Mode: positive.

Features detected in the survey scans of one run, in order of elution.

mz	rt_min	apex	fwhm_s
677.674	16.13	1.9e1	5
217.112	16.13	1.9e1	8
663.476	16.13	1.8e1	4
526.435	16.13	1.4e1	6
500.529	16.13	1.3e1	10
607.602	16.13	4.1e1	11
526.537	16.13	4.1e1	8
522.508	16.13	3.7e1	15
663.645	16.13	3.5e1	5
623.638	16.13	3.1e1	7
553.549	16.13	3.0e1	3
684.646	16.13	2.3e1	4
429.321	16.13	2.1e1	6
673.642	16.13	2.0e1	6
518.474	16.13	1.9e1	6
928.242	16.13	1.4e1	8
519.475	16.13	1.4e1	4
524.523	16.14	4.7e1	3
588.564	16.14	3.8e1	4
540.552	16.14	3.8e1	3
565.549	16.14	3.3e1	16
675.659	16.14	3.1e1	4
631.606	16.14	2.9e1	9
399.311	16.14	1.8e1	4
528.421	16.14	1.3e1	6
593.576	16.15	4.5e1	6
243.891	16.15	3.5e1	4
633.626	16.15	3.2e1	18
647.629	16.15	3.0e1	9
512.518	16.15	3.0e1	7
570.598	16.15	2.6e1	10
707.502	16.15	1.6e1	2
438.392	16.15	1.0e1	5
143.962	16.16	4.2e1	5
619.593	16.16	3.9e1	5
560.521	16.16	3.6e1	17
680.700	16.16	2.4e1	4
443.343	16.16	1.8e1	11
327.253	16.16	1.3e1	4
393.302	16.16	1.1e1	5
636.644	16.17	4.9e1	9
588.554	16.17	4.1e1	29
674.654	16.17	3.4e1	9
567.566	16.17	3.3e1	11
937.608	16.17	2.5e1	9
145.962	16.17	2.5e1	5
112.523	16.17	2.2e1	4
542.433	16.17	1.3e1	5
492.451	16.17	1.2e1	5
646.639	16.18	4.2e1	3
534.513	16.18	3.0e1	9
537.525	16.18	2.9e1	13
506.474	16.18	2.4e1	18
689.680	16.18	1.8e1	5
595.594	16.19	4.5e1	19
638.662	16.19	4.2e1	8
540.559	16.19	4.2e1	13
654.631	16.19	2.6e1	4
586.533	16.19	2.5e1	4
685.652	16.19	1.6e1	2
544.474	16.19	1.5e1	8
766.514	16.19	1.5e1	3
110.021	16.19	1.3e1	6
319.306	16.19	4.6e1	2
524.528	16.19	4.4e1	7
609.612	16.19	3.4e1	4
642.607	16.19	2.8e1	8
598.624	16.19	2.4e1	6
659.641	16.19	2.2e1	3
927.272	16.19	2.1e1	4
783.574	16.19	2.0e1	5
545.490	16.19	1.9e1	5
380.352	16.19	1.2e1	5
182.971	16.20	4.3e1	8
619.606	16.20	3.7e1	7
357.267	16.20	3.2e1	8
510.507	16.20	3.0e1	6
569.595	16.20	2.7e1	19
112.091	16.20	1.9e1	6
653.694	16.20	1.9e1	8
250.191	16.20	1.8e1	5
684.656	16.20	1.6e1	6
149.028	16.20	1.1e1	8
538.530	16.21	4.4e1	3
574.541	16.21	3.8e1	3
600.546	16.21	3.4e1	4
401.298	16.21	3.2e1	5
498.511	16.21	2.8e1	7
445.320	16.21	2.1e1	7
718.723	16.21	2.0e1	5
391.288	16.21	1.9e1	3
507.472	16.21	1.7e1	5
528.551	16.21	1.7e1	4
533.494	16.22	2.2e1	7
513.530	16.22	1.5e1	9
746.555	16.22	1.4e1	3
714.478	16.22	9.1e0	5
630.599	16.23	4.6e1	8
662.662	16.23	4.5e1	15
605.580	16.23	4.3e1	22
596.620	16.23	4.2e1	6
660.645	16.23	3.7e1	11
553.560	16.23	3.7e1	5
651.673	16.23	2.5e1	4
523.510	16.23	1.9e1	9
434.325	16.23	1.6e1	4
689.695	16.23	1.4e1	4
406.342	16.24	3.9e1	3
339.355	16.24	2.3e1	7
526.431	16.24	1.6e1	7
596.609	16.24	5.0e1	14
624.645	16.24	4.3e1	20
633.615	16.24	3.1e1	8
692.711	16.24	2.9e1	13
688.669	16.24	2.7e1	5
518.480	16.24	1.8e1	4
581.591	16.25	4.2e1	5
591.559	16.25	3.7e1	6
563.547	16.25	3.6e1	3
678.694	16.25	3.2e1	11
408.350	16.25	1.3e1	3
602.572	16.26	4.6e1	4
690.681	16.26	3.2e1	5
556.580	16.26	3.0e1	7
534.508	16.26	2.9e1	4
584.610	16.26	2.6e1	3
112.520	16.26	1.5e1	11
124.092	16.26	1.3e1	9
171.158	16.26	1.1e1	5
617.582	16.27	3.1e1	5
643.586	16.27	2.5e1	5
480.452	16.27	2.0e1	6
626.560	16.27	1.8e1	4
757.553	16.27	1.2e1	9
672.660	16.28	3.4e1	6
756.562	16.28	2.8e1	5
103.960	16.28	2.6e1	39
525.516	16.28	2.5e1	9
555.562	16.28	2.5e1	2
629.585	16.28	1.9e1	6
186.987	16.28	1.7e1	7
636.647	16.29	5.1e1	14
780.563	16.29	3.4e1	9
704.711	16.29	2.7e1	5
677.680	16.29	2.5e1	9
508.489	16.29	2.4e1	4
661.636	16.29	2.2e1	4
572.515	16.29	2.2e1	3
391.291	16.29	1.7e1	5
715.208	16.29	1.7e1	6
145.957	16.29	1.6e1	6
493.453	16.29	1.2e1	5
554.571	16.30	5.0e1	23
623.626	16.30	3.1e1	3
186.984	16.30	2.3e1	6
521.496	16.30	1.7e1	6
576.561	16.30	4.5e1	3
551.535	16.30	3.3e1	7
589.553	16.30	3.3e1	8
532.483	16.30	2.4e1	4
494.466	16.30	2.0e1	6
112.090	16.30	1.7e1	6
223.993	16.30	1.5e1	4
638.651	16.31	4.0e1	6
621.612	16.31	3.9e1	6
633.610	16.31	3.2e1	5
445.326	16.31	2.7e1	4
558.489	16.31	1.7e1	4
514.547	16.31	1.3e1	4
146.986	16.32	4.1e1	28
184.989	16.32	4.0e1	4
616.577	16.32	3.9e1	4
688.691	16.32	2.7e1	4
684.637	16.32	2.2e1	5
598.633	16.32	1.8e1	5
497.496	16.32	1.4e1	7
741.658	16.32	1.0e1	4
658.626	16.33	4.1e1	6
508.495	16.33	3.3e1	4
652.667	16.33	3.2e1	7
937.597	16.33	2.2e1	18
494.475	16.33	1.9e1	14
679.699	16.33	1.8e1	6
640.664	16.33	1.8e1	3
505.454	16.33	1.3e1	4
932.665	16.33	1.2e1	8
619.441	16.33	1.2e1	6
507.465	16.33	1.2e1	4
762.558	16.33	9.9e0	4
526.543	16.34	3.7e1	3
631.590	16.34	3.4e1	7
143.966	16.34	3.3e1	7
628.583	16.34	3.2e1	8
510.499	16.34	2.9e1	7
639.682	16.34	2.0e1	6
506.463	16.34	2.0e1	6
651.439	16.34	1.3e1	3
538.539	16.35	5.1e1	22
536.516	16.35	4.7e1	5
583.601	16.35	2.6e1	4
105.957	16.35	1.2e1	21
563.544	16.35	3.7e1	4
485.376	16.35	2.8e1	4
615.550	16.35	2.7e1	5
573.503	16.35	2.6e1	7
532.493	16.35	2.5e1	5
570.597	16.35	2.2e1	6
371.275	16.35	1.9e1	7
674.660	16.36	3.1e1	7
385.298	16.36	2.5e1	3
559.506	16.36	2.2e1	5
545.487	16.36	2.0e1	2
676.680	16.37	4.2e1	9
609.617	16.37	3.3e1	5
612.542	16.37	1.9e1	3
521.491	16.37	1.8e1	4
524.516	16.38	4.5e1	12
593.587	16.38	4.4e1	45
562.534	16.38	4.4e1	10
445.318	16.38	2.6e1	7
561.513	16.38	2.5e1	4
597.620	16.38	2.5e1	3
683.606	16.38	1.9e1	4
542.581	16.38	1.8e1	4
707.492	16.38	1.4e1	5
576.556	16.39	4.4e1	6
577.553	16.39	3.7e1	19
551.544	16.39	3.2e1	6
625.651	16.39	2.5e1	7
571.485	16.39	2.1e1	7
170.099	16.39	1.6e1	8
484.491	16.39	1.6e1	8
648.640	16.40	4.7e1	7
575.530	16.40	3.2e1	13
631.614	16.40	2.3e1	4
498.515	16.40	2.1e1	6
533.483	16.40	2.1e1	5
712.675	16.40	1.8e1	4
530.491	16.40	1.1e1	4
630.603	16.41	4.6e1	10
549.522	16.41	3.2e1	17
182.968	16.41	2.1e1	3
572.521	16.41	1.8e1	6
659.637	16.41	1.8e1	4
186.982	16.41	1.7e1	8
514.543	16.41	1.6e1	8
406.339	16.41	4.2e1	10
313.245	16.41	3.0e1	8
560.528	16.41	2.5e1	6
513.523	16.41	1.7e1	4
492.451	16.41	1.4e1	7
745.630	16.41	1.4e1	4
619.598	16.42	3.8e1	10
635.625	16.42	3.3e1	4
556.576	16.42	2.5e1	3
598.642	16.42	1.5e1	4
597.510	16.42	1.5e1	5
583.502	16.42	1.3e1	3
574.540	16.43	4.6e1	8
644.619	16.43	4.0e1	4
526.541	16.43	3.2e1	8
546.512	16.43	2.7e1	3
385.305	16.43	2.6e1	3
182.972	16.43	2.4e1	3
641.591	16.43	2.0e1	4
136.028	16.43	1.9e1	4
671.641	16.43	1.4e1	5
624.650	16.44	4.7e1	6
660.652	16.44	3.9e1	9
645.604	16.44	3.5e1	5
510.507	16.44	3.3e1	10
654.618	16.44	2.3e1	3
702.690	16.44	2.1e1	5
748.774	16.44	1.4e1	4
284.300	16.44	1.2e1	5
129.989	16.44	1.1e1	5
610.626	16.45	4.5e1	4
589.545	16.45	3.5e1	6
591.577	16.45	3.4e1	3
184.992	16.45	3.2e1	7
677.676	16.45	2.5e1	5
112.089	16.45	2.3e1	7
656.625	16.45	2.1e1	5
653.679	16.45	2.0e1	5
391.301	16.45	1.9e1	4
526.435	16.45	1.5e1	6
565.554	16.46	3.8e1	7
615.567	16.46	3.2e1	9
675.677	16.46	2.5e1	3
143.964	16.46	2.5e1	14
661.641	16.46	2.5e1	6
793.561	16.46	2.0e1	4
504.446	16.46	1.4e1	4
506.477	16.46	1.3e1	5
607.601	16.46	4.0e1	15
593.578	16.46	3.8e1	5
184.989	16.46	2.7e1	6
744.601	16.46	2.5e1	4
664.676	16.47	4.7e1	16
576.563	16.47	4.7e1	7
568.579	16.47	4.5e1	8
581.580	16.47	3.0e1	4
659.625	16.47	2.6e1	6
599.536	16.47	2.3e1	3
584.512	16.47	2.1e1	5
570.597	16.47	2.1e1	3
482.465	16.47	1.9e1	12
492.458	16.47	1.8e1	10
713.663	16.47	1.5e1	5
719.707	16.47	1.1e1	3
596.614	16.48	5.1e1	10
616.585	16.48	4.4e1	10
621.612	16.48	4.1e1	7
537.517	16.48	2.7e1	18
508.488	16.48	2.1e1	6
673.645	16.48	1.8e1	8
674.464	16.48	1.8e1	4
489.352	16.48	1.6e1	5
746.569	16.48	1.0e1	4
444.350	16.48	1.0e1	5
638.662	16.49	4.9e1	4
621.627	16.49	4.3e1	12
567.562	16.49	3.4e1	6
522.511	16.49	3.3e1	8
626.204	16.49	2.9e1	3
484.401	16.49	2.5e1	5
587.528	16.49	2.5e1	5
273.178	16.49	1.8e1	6
336.329	16.49	1.8e1	5
509.484	16.49	1.7e1	4
732.740	16.49	1.5e1	6
113.016	16.49	1.0e1	6
646.625	16.50	4.4e1	2
146.985	16.50	4.2e1	29
674.667	16.50	4.1e1	3
617.573	16.50	3.2e1	5
615.552	16.50	3.2e1	6
498.503	16.50	2.5e1	5
701.583	16.50	2.4e1	5
243.893	16.50	1.9e1	4
585.524	16.50	1.5e1	3
105.961	16.50	1.2e1	3
613.190	16.51	3.6e1	9
700.565	16.51	3.0e1	4
561.503	16.51	2.5e1	4
535.494	16.51	2.5e1	12
583.612	16.51	2.3e1	4
720.747	16.51	2.3e1	3
702.570	16.51	2.0e1	3
528.417	16.51	1.8e1	5
500.529	16.51	1.3e1	7
650.662	16.51	5.0e1	7
146.988	16.51	4.5e1	5
672.638	16.51	3.4e1	7
567.581	16.51	3.1e1	4
399.319	16.51	2.3e1	6
615.158	16.51	1.9e1	5
141.001	16.51	1.5e1	6
111.522	16.51	1.2e1	8
533.360	16.51	1.0e1	5
596.606	16.52	4.5e1	7
610.635	16.52	3.6e1	4
668.629	16.52	2.5e1	5
577.405	16.52	2.4e1	5
217.106	16.52	2.0e1	6
466.432	16.52	1.3e1	8
478.436	16.52	1.2e1	4
715.222	16.52	1.1e1	3
638.225	16.53	2.4e1	8
654.610	16.53	2.3e1	5
541.560	16.53	2.2e1	4
102.131	16.53	2.2e1	15
533.496	16.53	2.2e1	6
556.583	16.53	2.0e1	7
485.386	16.53	1.4e1	5
100.509	16.53	1.3e1	8
486.382	16.53	1.0e1	3
550.533	16.54	4.7e1	9
609.617	16.54	3.7e1	6
551.537	16.54	3.4e1	5
445.329	16.54	2.8e1	4
629.585	16.55	3.0e1	4
672.657	16.55	2.6e1	8
147.937	16.55	1.6e1	4
646.638	16.56	5.0e1	6
552.544	16.56	4.7e1	4
357.266	16.56	4.3e1	20
688.667	16.56	3.9e1	8
401.291	16.56	3.7e1	18
686.672	16.56	2.6e1	8
611.638	16.56	2.3e1	7
217.113	16.56	2.2e1	10
627.195	16.56	1.7e1	5
631.123	16.56	1.6e1	6
605.584	16.57	4.5e1	4
607.609	16.57	3.9e1	3
691.643	16.57	2.4e1	5
661.659	16.57	2.0e1	6
698.663	16.57	2.0e1	4
112.092	16.57	1.7e1	5
